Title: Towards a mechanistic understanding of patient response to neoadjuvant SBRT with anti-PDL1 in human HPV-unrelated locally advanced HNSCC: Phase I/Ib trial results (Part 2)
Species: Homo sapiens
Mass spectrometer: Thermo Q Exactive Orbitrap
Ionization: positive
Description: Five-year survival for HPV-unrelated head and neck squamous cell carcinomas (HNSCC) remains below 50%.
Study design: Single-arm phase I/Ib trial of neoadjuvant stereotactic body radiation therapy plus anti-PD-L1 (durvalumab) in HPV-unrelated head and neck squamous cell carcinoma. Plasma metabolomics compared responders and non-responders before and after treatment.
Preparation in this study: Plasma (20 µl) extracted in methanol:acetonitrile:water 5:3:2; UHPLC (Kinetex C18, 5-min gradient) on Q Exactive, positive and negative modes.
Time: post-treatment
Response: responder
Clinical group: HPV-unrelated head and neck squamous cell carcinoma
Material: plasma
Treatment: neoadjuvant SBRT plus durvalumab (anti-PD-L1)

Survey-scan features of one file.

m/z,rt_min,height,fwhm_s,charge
527.004,3.92,1.2e5,4,-
341.923,3.92,1.2e5,6,-
519.957,3.92,7.8e4,3,-
78.999,3.92,7.8e4,3,-
92.503,3.93,3.8e5,3,-
90.005,3.93,3.3e5,4,-
442.970,3.93,1.4e5,8,-
190.967,3.93,1.3e5,10,-
280.858,3.93,8.6e4,5,-
101.011,3.93,8.4e4,2,-
100.967,3.94,2.8e5,12,-
67.996,3.94,1.5e5,7,-
312.854,3.94,1.4e5,9,-
311.970,3.94,1.4e5,3,-
89.011,3.94,1.1e5,9,-
129.536,3.95,2.4e5,3,-
162.994,3.95,1.8e5,3,-
113.515,3.95,1.1e5,4,-
69.495,3.95,1.0e5,2,-
115.979,3.95,9.0e4,8,-
131.035,3.95,3.5e5,5,-
119.025,3.95,3.5e5,7,-
197.037,3.95,2.6e5,7,-
119.523,3.95,2.5e5,3,-
145.035,3.95,2.2e5,23,-
327.918,3.95,2.2e5,3,-
117.024,3.95,1.7e5,3,-
275.938,3.95,1.6e5,4,-
187.981,3.95,1.4e5,6,-
517.958,3.95,1.2e5,3,-
315.852,3.95,1.0e5,3,-
114.961,3.95,1.0e5,5,-
100.932,3.95,9.1e4,1,-
195.024,3.95,8.6e4,4,-
94.547,3.95,7.6e4,3,-
72.937,3.96,4.0e5,4,-
326.920,3.96,2.7e5,6,-
159.986,3.96,2.7e5,10,-
183.982,3.96,1.4e5,4,-
112.956,3.96,1.2e5,8,-
133.927,3.96,2.7e5,6,-
105.520,3.96,2.3e5,2,-
169.006,3.96,1.8e5,6,-
223.014,3.96,1.7e5,11,-
277.859,3.96,1.5e5,7,-
213.146,3.96,1.4e5,5,-
487.962,3.96,1.2e5,13,-
212.986,3.97,3.9e5,17,-
139.963,3.97,3.3e5,9,-
135.992,3.97,3.1e5,12,-
294.862,3.97,2.9e5,3,-
175.492,3.97,2.8e5,6,-
159.989,3.97,2.7e5,15,-
168.484,3.97,2.1e5,6,-
202.010,3.97,1.7e5,16,-
89.002,3.97,1.2e5,9,-
122.964,3.97,1.2e5,8,-
287.979,3.97,1.0e5,8,-
165.994,3.97,1.0e5,10,-
129.951,3.97,9.8e4,14,-
285.893,3.97,8.7e4,4,-
125.972,3.97,3.8e5,26,-
197.001,3.97,3.8e5,11,-
222.016,3.97,3.5e5,10,-
173.956,3.97,3.4e5,7,-
308.857,3.97,3.4e5,5,-
166.004,3.97,3.1e5,16,-
299.912,3.97,3.1e5,5,-
140.962,3.97,2.7e5,5,-
310.855,3.97,2.5e5,5,-
247.943,3.97,2.3e5,12,-
322.883,3.97,2.3e5,11,-
234.956,3.97,2.3e5,11,-
193.989,3.97,2.3e5,17,-
229.011,3.97,1.7e5,4,-
175.511,3.97,1.7e5,2,-
316.891,3.97,1.5e5,8,-
340.905,3.97,1.5e5,4,-
193.999,3.97,1.5e5,5,-
107.517,3.97,1.4e5,10,-
184.010,3.97,1.2e5,4,-
224.996,3.97,1.2e5,3,-
297.861,3.97,1.2e5,3,-
147.984,3.97,1.1e5,7,-
317.889,3.97,1.0e5,4,-
232.005,3.97,1.0e5,3,-
145.985,3.98,2.4e5,10,-
96.972,3.98,1.2e5,5,-
197.013,3.98,1.0e5,9,-
131.022,3.98,8.1e4,2,-
125.956,3.98,9.6e4,2,-
99.010,3.99,2.9e5,4,-
72.937,4.00,3.5e5,2,-
170.985,4.00,8.8e4,9,-
96.961,4.00,3.9e5,3,-
202.509,4.00,1.4e5,9,-
124.978,4.00,8.7e4,12,-
85.067,4.00,5.8e4,3,-
183.982,4.01,1.3e5,7,-
131.023,4.01,1.0e5,3,-
181.996,4.01,9.0e4,6,-
120.025,4.01,3.5e5,2,-
250.941,4.01,1.1e5,14,-
68.992,4.01,9.4e4,4,-
100.932,4.01,7.4e4,7,-
201.991,4.02,2.2e5,13,-
189.980,4.02,8.0e4,12,-
524.371,4.02,6.9e4,2,-
243.037,4.02,5.9e4,2,-
109.989,4.02,1.0e5,5,-
125.964,4.03,2.3e5,12,-
332.911,4.03,2.1e5,13,-
151.996,4.03,1.2e5,13,-
184.485,4.03,7.7e4,1,-
210.024,4.04,4.0e5,16,-
127.967,4.04,3.1e5,19,-
72.937,4.04,3.1e5,3,-
289.889,4.04,2.6e5,4,-
147.970,4.04,2.6e5,5,-
187.984,4.04,2.1e5,18,-
276.896,4.04,1.9e5,17,-
127.972,4.04,1.7e5,15,-
167.991,4.04,1.5e5,3,-
267.901,4.04,1.3e5,13,-
170.981,4.04,1.2e5,6,-
188.512,4.04,1.2e5,10,-
123.532,4.04,1.1e5,10,-
179.506,4.04,1.0e5,3,-
212.012,4.04,1.0e5,10,-
243.002,4.04,9.7e4,3,-
279.895,4.04,9.6e4,3,-
96.972,4.04,9.5e4,3,-
184.961,4.04,8.5e4,1,-
290.912,4.04,8.4e4,3,-
147.984,4.04,8.1e4,5,-
115.527,4.04,8.0e4,2,-
252.936,4.04,7.3e4,3,-
312.943,4.04,6.7e4,3,-
108.525,4.04,6.0e4,4,-
302.921,4.05,1.2e5,14,-
197.992,4.05,3.3e5,13,-
96.961,4.05,3.2e5,8,-
161.494,4.05,3.1e5,3,-
126.955,4.05,2.5e5,14,-
102.066,4.05,1.1e5,4,-
198.007,4.05,1.1e5,6,-
169.484,4.05,1.0e5,6,-
235.973,4.05,9.1e4,6,-
367.991,4.05,6.6e4,3,-
338.907,4.05,6.2e4,4,-
295.896,4.06,1.9e5,6,-
316.927,4.06,8.5e4,12,-
305.919,4.06,7.8e4,3,-
116.967,4.06,7.0e4,2,-
142.123,4.06,5.5e4,4,-
188.998,4.07,1.8e5,4,-
166.476,4.07,8.5e4,8,-
94.547,4.07,6.0e4,3,-
487.962,4.07,5.5e4,2,-
138.480,4.07,2.2e5,13,-
184.961,4.07,8.9e4,15,-
108.523,4.07,8.2e4,9,-
149.966,4.08,8.5e4,12,-
303.883,4.08,9.9e4,10,-
250.075,4.08,8.5e4,4,-
258.886,4.08,8.1e4,5,-
84.057,4.09,3.2e5,1,-
120.025,4.09,2.2e5,4,-
162.002,4.09,1.6e5,14,-
138.991,4.09,1.4e5,7,-
121.023,4.09,1.2e5,6,-
238.004,4.09,9.9e4,6,-
187.981,4.09,8.2e4,11,-
78.999,4.09,8.0e4,5,-
184.485,4.09,7.2e4,6,-
191.996,4.09,6.9e4,10,-
191.956,4.09,6.8e4,15,-
219.981,4.09,6.5e4,6,-
243.002,4.09,5.9e4,2,-
192.990,4.09,9.9e4,16,-
224.076,4.10,3.0e5,12,-
172.996,4.10,7.6e4,11,-
121.971,4.10,6.7e4,13,-
84.057,4.10,3.1e5,3,-
159.965,4.10,8.4e4,13,-
181.996,4.10,7.0e4,12,-
190.050,4.10,5.9e4,20,-
255.231,4.10,5.2e4,2,-
119.523,4.11,5.2e4,1,-
200.991,4.12,1.7e5,13,-
205.045,4.12,1.3e5,14,-
314.854,4.12,6.8e4,6,-
297.861,4.12,1.7e5,14,-
185.115,4.12,1.4e5,16,-
191.993,4.12,1.0e5,10,-
298.859,4.12,7.6e4,15,-
224.039,4.12,4.3e4,3,-
204.967,4.13,8.5e4,14,-
228.986,4.13,7.3e4,6,-
230.982,4.13,6.2e4,13,-
101.011,4.13,6.1e4,2,-
159.006,4.13,5.8e4,9,-
161.003,4.13,1.6e5,14,-
189.997,4.13,1.2e5,15,-
164.995,4.13,1.1e5,11,-
315.929,4.13,1.1e5,12,-
312.854,4.13,7.5e4,6,-
244.997,4.13,7.3e4,7,-
169.484,4.13,6.1e4,2,-
112.988,4.13,5.6e4,4,-
94.547,4.13,5.3e4,2,-
354.285,4.13,4.3e4,2,-
163.998,4.14,1.1e5,14,-
241.998,4.14,1.1e5,9,-
164.001,4.14,6.2e4,14,-
298.942,4.14,5.8e4,9,-
249.943,4.14,5.5e4,7,-
159.962,4.14,5.5e4,19,-
144.989,4.14,5.2e4,9,-
236.938,4.14,8.3e4,16,-
84.057,4.15,2.6e5,2,-
283.263,4.15,5.8e4,2,-
277.965,4.15,5.6e4,6,-
189.959,4.15,2.4e5,8,-
335.909,4.15,1.1e5,14,-
217.954,4.15,9.0e4,13,-
210.009,4.15,5.3e4,20,-
228.958,4.15,5.2e4,4,-
214.003,4.16,2.0e5,22,-
204.025,4.16,1.5e5,13,-
306.916,4.16,6.1e4,25,-
342.015,4.16,5.5e4,8,-
255.231,4.16,5.0e4,5,-
180.034,4.16,4.8e4,4,-
306.891,4.16,2.1e5,16,-
307.889,4.17,2.2e5,16,-
156.966,4.17,1.7e5,27,-
156.981,4.17,1.1e5,15,-
144.043,4.17,8.7e4,21,-
356.009,4.17,7.0e4,28,-
293.884,4.17,6.2e4,8,-
224.039,4.17,5.5e4,3,-
296.862,4.17,9.5e4,13,-
308.887,4.17,7.9e4,14,-
164.006,4.17,5.0e4,4,-
70.492,4.18,1.5e5,4,-
187.126,4.19,3.9e4,7,-
290.912,4.20,4.0e4,4,-
336.909,4.21,4.9e4,3,-
357.008,4.21,5.9e4,16,-
136.925,4.21,3.4e4,4,-
199.180,4.22,4.2e4,5,-
203.971,4.22,4.1e4,5,-
164.006,4.22,4.1e4,3,-
94.065,4.23,4.5e4,4,-
91.009,4.24,6.1e4,13,-
342.015,4.25,4.8e4,22,-
354.285,4.25,4.5e4,14,-
172.152,4.25,3.8e4,3,-
355.011,4.25,8.5e4,31,-
238.004,4.25,5.0e4,8,-
193.006,4.25,4.1e4,3,-
128.970,4.25,3.9e4,4,-
127.074,4.25,3.8e4,7,-
310.021,4.27,3.9e4,7,-
310.857,4.27,3.8e4,5,-
108.961,4.27,3.6e4,7,-
322.886,4.29,5.6e4,2,-
488.961,4.29,4.5e4,3,-
308.897,4.29,4.3e4,2,-
238.952,4.30,4.1e4,7,-
126.103,4.30,1.4e5,22,-
187.931,4.30,5.7e4,12,-
187.981,4.30,4.5e4,14,-
172.996,4.30,3.1e4,2,-
127.075,4.31,4.8e4,4,-
199.180,4.31,3.5e4,7,-
193.930,4.31,3.4e4,2,-
125.096,4.31,3.8e4,7,-
121.971,4.31,3.7e4,10,-
363.035,4.32,5.2e4,24,-
196.091,4.32,3.9e4,3,-
217.985,4.32,3.3e4,4,-
280.931,4.32,3.1e4,4,-
100.014,4.33,1.5e5,6,-
314.854,4.33,3.9e4,6,-
224.039,4.33,3.7e4,6,-
111.055,4.34,4.0e4,4,-
129.979,4.34,4.1e4,34,-
198.978,4.34,3.5e4,9,-
128.970,4.34,3.3e4,3,-
132.035,4.35,1.3e5,2,-
290.912,4.35,5.1e4,12,-
86.084,4.35,4.1e4,10,-
224.128,4.35,3.9e4,5,-
159.006,4.35,3.8e4,14,-
133.033,4.35,3.6e4,5,-
115.087,4.35,3.6e4,13,-
329.918,4.35,3.6e4,2,-
142.997,4.35,2.9e4,2,-
204.989,4.36,5.9e4,10,-
202.996,4.36,5.5e4,6,-
112.075,4.36,3.7e4,3,-
128.107,4.36,3.6e4,2,-
315.079,4.36,3.5e4,2,-
195.962,4.36,2.9e4,3,-
94.065,4.37,3.4e4,2,-
203.971,4.37,3.2e4,2,-
132.048,4.37,3.1e4,7,-
135.927,4.37,2.9e4,4,-
291.951,4.38,3.8e4,3,-
114.066,4.38,3.3e4,5,-
193.930,4.38,2.9e4,3,-
187.096,4.39,3.6e4,3,-
308.887,4.41,3.7e4,2,-
155.967,4.41,3.6e4,5,-
252.943,4.41,3.6e4,7,-
298.859,4.41,3.5e4,3,-
238.004,4.41,3.4e4,4,-
128.971,4.41,3.3e4,2,-
291.890,4.41,3.2e4,9,-
144.024,4.41,3.1e4,11,-
144.138,4.41,3.1e4,4,-
87.080,4.41,3.1e4,2,-
169.960,4.41,3.4e4,25,-
146.961,4.43,3.7e4,5,-
96.044,4.43,3.9e4,15,-
73.065,4.43,2.9e4,5,-
116.107,4.44,3.9e4,8,-
91.507,4.44,3.7e4,10,-
79.997,4.44,3.4e4,7,-
135.080,4.45,3.2e4,7,-
138.055,4.45,2.9e4,2,-
184.018,4.45,2.7e4,2,-
99.080,4.46,3.1e4,5,-
99.014,4.46,2.1e5,4,-
183.985,4.46,4.4e4,7,-
158.081,4.46,3.5e4,4,-
176.927,4.46,3.2e4,3,-
185.154,4.46,3.2e4,3,-
321.906,4.46,3.0e4,3,-
92.503,4.47,3.2e4,8,-
308.898,4.48,5.1e4,34,-
237.945,4.48,4.2e4,11,-
110.522,4.49,2.3e5,6,-
171.138,4.49,3.7e4,4,-
173.081,4.49,3.3e4,8,-
195.138,4.49,3.1e4,3,-
128.971,4.49,2.9e4,2,-
137.923,4.49,2.9e4,4,-
144.989,4.49,3.5e4,8,-
142.123,4.49,3.3e4,8,-
142.086,4.49,3.1e4,3,-
88.023,4.49,2.8e4,4,-
105.520,4.50,3.0e4,3,-
140.983,4.52,1.2e5,28,-
234.133,4.52,3.5e4,9,-
97.040,4.52,2.8e4,5,-
114.066,4.52,4.4e4,24,-
139.018,4.52,4.1e4,4,-
322.886,4.52,4.0e4,9,-
175.985,4.52,3.6e4,4,-
310.022,4.52,3.4e4,14,-
252.943,4.52,3.4e4,4,-
227.200,4.52,3.3e4,9,-
127.087,4.52,3.3e4,9,-
147.076,4.52,3.2e4,18,-
160.986,4.53,5.1e4,3,-
195.962,4.53,4.4e4,24,-
102.066,4.53,4.4e4,16,-
172.985,4.53,3.9e4,7,-
187.096,4.53,3.8e4,13,-
132.048,4.53,3.6e4,9,-
223.096,4.53,2.9e4,5,-
112.520,4.53,1.6e5,10,-
173.978,4.53,2.8e4,2,-
213.185,4.53,2.7e4,5,-
99.014,4.54,1.5e5,5,-
132.035,4.54,8.2e4,3,-
215.010,4.54,3.4e4,3,-
190.050,4.54,3.3e4,5,-
123.117,4.54,3.2e4,4,-
135.927,4.55,4.2e4,14,-
101.096,4.55,3.8e4,5,-
290.912,4.55,3.7e4,4,-
211.136,4.55,3.3e4,6,-
91.050,4.55,3.1e4,20,-
315.929,4.55,3.0e4,3,-
153.938,4.56,3.4e4,2,-
195.088,4.56,2.3e4,3,-
185.154,4.57,2.9e4,10,-
163.998,4.58,3.3e4,2,-
230.982,4.58,2.7e4,4,-
164.995,4.59,2.9e4,9,-
136.022,4.59,2.8e4,3,-
135.080,4.59,2.6e4,6,-
118.960,4.59,2.5e4,4,-
144.138,4.59,3.2e4,9,-
139.018,4.59,2.8e4,5,-
221.994,4.60,3.5e4,6,-
